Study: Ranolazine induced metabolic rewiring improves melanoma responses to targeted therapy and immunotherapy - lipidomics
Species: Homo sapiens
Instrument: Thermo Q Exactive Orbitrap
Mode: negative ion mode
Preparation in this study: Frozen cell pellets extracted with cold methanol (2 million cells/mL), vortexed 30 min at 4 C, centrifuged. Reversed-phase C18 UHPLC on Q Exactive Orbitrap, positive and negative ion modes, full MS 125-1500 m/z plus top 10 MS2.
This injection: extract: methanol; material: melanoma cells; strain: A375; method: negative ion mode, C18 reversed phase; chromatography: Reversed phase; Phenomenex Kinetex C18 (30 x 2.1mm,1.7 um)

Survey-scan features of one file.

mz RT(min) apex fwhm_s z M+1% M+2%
879.0460 0.29 3.9e5 5 - - -
731.0125 0.29 3.9e5 6 - - -
520.9152 0.29 3.9e5 6 - - -
455.0142 0.29 3.9e5 7 - - -
484.9778 0.29 3.7e5 6 - - -
764.9272 0.29 3.6e5 6 - - -
750.8704 0.29 3.6e5 6 - - -
854.9177 0.29 3.6e5 6 - - -
692.9099 0.29 3.5e5 6 - - -
520.8960 0.29 3.4e5 6 - - -
796.9598 0.29 3.4e5 5 - - -
263.0126 0.29 3.4e5 7 - - -
528.9023 0.29 3.4e5 7 - - -
684.9234 0.29 3.2e5 5 - - -
888.8311 0.29 3.0e5 6 - - -
890.9125 0.29 3.0e5 5 - - -
912.8769 0.29 2.9e5 6 - - -
356.9082 0.29 2.8e5 6 - - -
624.8821 0.29 2.8e5 6 - - -
788.9710 0.29 2.8e5 5 - - -
832.8722 0.29 2.7e5 6 - - -
544.9596 0.29 2.7e5 7 - - -
156.9899 0.29 2.7e5 10 - - -
600.8377 0.29 2.6e5 6 - - -
626.9653 0.29 2.4e5 6 - - -
420.8571 0.29 2.4e5 7 - - -
542.8790 0.29 1.9e5 6 - - -
632.9528 0.31 6.7e5 7 - - -
468.9463 0.31 5.5e5 7 - - -
373.0109 0.31 5.2e5 7 - - -
411.0378 0.31 4.9e5 7 - - -
402.9746 0.31 4.3e5 7 - - -
291.0078 0.31 4.1e5 8 - - -
296.9268 0.31 3.2e5 6 - - -
329.0346 0.31 3.0e5 5 - - -
706.8852 0.31 2.7e5 6 - - -
410.9877 0.31 2.5e5 5 - - -
574.9943 0.31 2.5e5 5 - - -
682.8409 0.31 2.4e5 6 - - -
378.9302 0.31 2.2e5 6 - - -
656.9978 0.31 2.1e5 5 - - -
127.0001 0.31 2.0e5 9 - - -
320.9714 0.33 5.7e5 6 - - -
165.0272 0.33 5.4e5 7 - - -
493.0411 0.33 2.8e5 5 - - -
386.9431 0.33 2.7e5 8 - - -
247.0311 0.33 2.4e5 6 - - -
181.0086 0.33 2.4e5 5 - - -
362.8986 0.33 2.3e5 8 - - -
168.0018 0.39 1.8e5 5 - - -
298.9432 0.47 1.9e5 10 - - -
134.8936 0.50 7.8e5 2 - - -
136.8906 0.50 2.5e5 2 - - -
134.8935 0.67 2.3e5 4 - - -
417.1556 0.79 4.4e7 15 1 25 5
403.1401 0.79 8.9e5 14 1 24 -
158.9745 0.79 4.7e5 17 1 4 -
393.1113 0.79 4.4e5 11 1 25 38
457.0599 0.79 2.6e5 14 1 34 -
134.8935 0.86 4.3e5 29 - - -
236.9713 0.91 4.6e5 98 - - -
234.9757 1.01 1.2e6 101 - - -
235.9735 1.13 1.7e6 99 - - -
217.0027 1.28 9.2e5 111 - - -
223.0281 1.28 7.4e5 7 1 3 10
239.0596 1.28 3.0e5 7 - - -
201.0250 1.30 2.8e5 108 - - -
265.1481 1.65 7.4e5 8 1 13 5
488.0656 1.69 1.0e7 3 1 26 35
551.0614 1.69 7.1e5 3 1 23 34
648.0488 1.69 5.0e5 3 1 35 36
158.9745 1.69 4.9e5 5 - - -
297.1532 1.70 6.5e5 5 1 18 -
501.6657 1.75 2.5e5 3 2 43 -
309.1745 1.78 2.6e5 8 1 16 -
514.6733 1.79 3.9e5 3 2 47 -
353.2007 1.82 2.1e5 4 1 16 -
311.1690 1.83 1.9e6 4 1 18 5
619.2896 1.84 3.1e5 4 1 32 6
158.9746 1.89 4.8e5 10 - - -
388.1558 1.92 1.1e6 4 1 25 4
269.2125 1.93 1.8e6 13 1 17 2
158.9746 1.93 5.3e5 2 - - -
293.1797 1.93 4.2e5 4 1 16 5
325.1846 1.96 2.2e6 4 1 20 5
158.9746 1.99 5.3e5 3 - - -
343.1705 2.01 4.4e5 3 1 25 3
295.2281 2.03 4.4e5 12 1 20 -
199.1699 2.04 9.3e5 18 1 13 -
158.9746 2.04 5.8e5 4 - - -
283.2283 2.07 4.0e5 11 1 18 -
339.2001 2.07 1.4e6 4 1 20 5
158.9746 2.10 6.0e5 3 - - -
500.2789 2.13 2.1e5 6 1 26 -
431.3017 2.14 7.4e5 5 1 26 -
433.3178 2.14 2.5e5 10 1 28 -
158.9746 2.14 6.6e5 3 - - -
225.1858 2.16 3.4e5 9 1 15 -
205.1594 2.17 2.9e5 4 1 15 -
297.2437 2.19 2.5e6 10 1 19 2
213.1857 2.19 6.1e5 18 1 14 -
599.3209 2.20 8.9e5 3 1 28 8
524.2995 2.20 4.2e5 3 1 30 37
554.3468 2.21 9.1e5 6 1 29 6
158.9746 2.21 6.9e5 5 - - -
473.2831 2.23 3.3e5 3 1 30 8
580.3626 2.25 6.6e5 7 1 32 7
331.2130 2.27 2.5e5 4 1 18 -
317.1972 2.28 3.3e5 3 1 17 -
478.2943 2.30 5.6e5 5 1 25 -
303.1816 2.30 2.6e5 4 1 18 -
361.2600 2.30 5.0e6 3 1 20 3
158.9746 2.30 1.1e6 4 - - -
239.2016 2.30 4.1e5 5 1 16 -
289.1660 2.30 2.2e5 4 1 18 -
301.2176 2.33 5.3e5 3 1 22 -
158.9746 2.33 9.3e5 5 - - -
227.2015 2.34 5.8e6 4 1 15 1
436.2837 2.34 4.6e5 4 - - -
462.2996 2.39 2.1e5 3 - - -
437.2911 2.41 4.5e5 4 1 29 -
327.2333 2.42 1.1e6 3 1 24 -
253.2174 2.44 4.5e6 4 1 17 -
243.8993 2.44 5.9e5 49 - - -
582.3784 2.44 3.3e5 4 1 36 8
480.3099 2.47 5.2e5 4 1 25 -
241.2172 2.48 3.8e6 8 1 16 1
303.2332 2.48 1.9e6 4 1 22 2
245.8948 2.49 2.5e5 48 - - -
279.2330 2.50 1.6e6 5 1 18 -
465.3045 2.50 1.5e6 4 1 31 3
146.9649 2.50 7.3e5 100 - - -
381.3375 2.50 3.1e5 13 1 33 -
341.2699 2.50 3.0e5 4 1 22 -
557.4792 2.52 2.1e5 5 1 48 -
389.2910 2.53 1.9e8 10 1 23 4
365.2464 2.53 4.8e6 5 1 19 32
375.2755 2.53 3.0e6 6 1 20 3
329.2489 2.53 1.6e6 3 1 25 -
667.5334 2.53 1.6e6 3 1 40 13
659.5477 2.53 8.0e5 3 1 35 -
666.5368 2.53 4.3e5 3 - - -
571.4945 2.53 3.6e5 6 1 41 -
583.4946 2.53 2.7e5 5 1 51 -
265.1481 2.53 2.5e5 9 1 18 -
392.2657 2.53 1.9e5 5 - - -
245.1029 2.53 1.8e5 10 - - -
267.2331 2.54 1.1e6 5 1 26 -
173.0446 2.54 2.6e5 5 - - -
325.2750 2.54 1.8e5 13 - - -
223.0280 2.55 7.3e5 4 - - -
362.2677 2.55 5.4e5 5 1 18 -
239.0594 2.55 3.2e5 4 - - -
464.3150 2.56 5.9e5 4 1 28 -
141.0158 2.57 6.0e5 12 - - -
430.1968 2.57 1.8e5 12 - - -
305.2487 2.58 4.6e5 5 1 20 -
146.9649 2.59 7.6e5 7 - - -
337.2727 2.59 2.5e5 5 1 25 -
255.2329 2.59 8.4e7 4 1 18 1
533.4554 2.59 3.9e5 2 1 29 -
323.2205 2.59 2.3e5 6 1 29 -
270.1656 2.59 2.2e5 4 - - -
585.5102 2.60 7.8e6 4 1 38 9
337.2363 2.60 1.9e6 4 1 22 -
340.2106 2.60 2.6e5 4 - - -
355.2854 2.61 2.5e5 8 1 26 -
390.0941 2.61 1.9e5 9 - - -
415.3067 2.61 1.9e6 5 1 27 4
159.9746 2.63 4.0e5 31 - - -
429.1951 2.64 6.0e5 12 - - -
455.1917 2.64 4.8e5 12 1 31 7
281.2487 2.65 1.1e7 4 1 20 2
611.5260 2.65 8.0e5 4 1 38 -
363.2524 2.65 2.6e5 4 1 21 -
331.2646 2.65 5.4e5 3 1 23 -
146.9649 2.68 7.2e5 4 - - -
269.2487 2.70 3.2e6 5 1 20 2
243.8992 2.70 5.4e5 10 - - -
390.3097 2.70 2.8e5 10 - - -
245.8946 2.70 1.9e5 10 - - -
599.5260 2.70 1.8e5 7 1 42 -
369.3014 2.70 4.4e5 5 1 17 -
307.2644 2.70 3.7e5 4 - - -
423.3849 2.70 3.4e5 10 - - -
313.0788 2.71 2.2e5 3 - - -
627.3540 2.71 1.8e5 4 1 52 -
613.5416 2.72 3.6e6 4 1 44 9
158.9745 2.72 3.3e6 31 - - -
627.5576 2.72 3.1e5 4 1 41 13
417.3223 2.73 1.6e8 5 1 26 4
393.2780 2.73 6.7e6 4 1 23 33
403.3068 2.73 3.5e6 6 1 24 4
723.5964 2.73 8.0e5 3 1 52 9
715.6103 2.73 6.6e5 3 1 44 10
141.0158 2.73 6.2e5 7 - - -
492.3468 2.73 3.5e5 3 - - -
420.2972 2.73 3.1e5 7 1 20 -
722.5995 2.73 2.1e5 2 - - -
695.5647 2.73 1.8e5 4 1 53 -
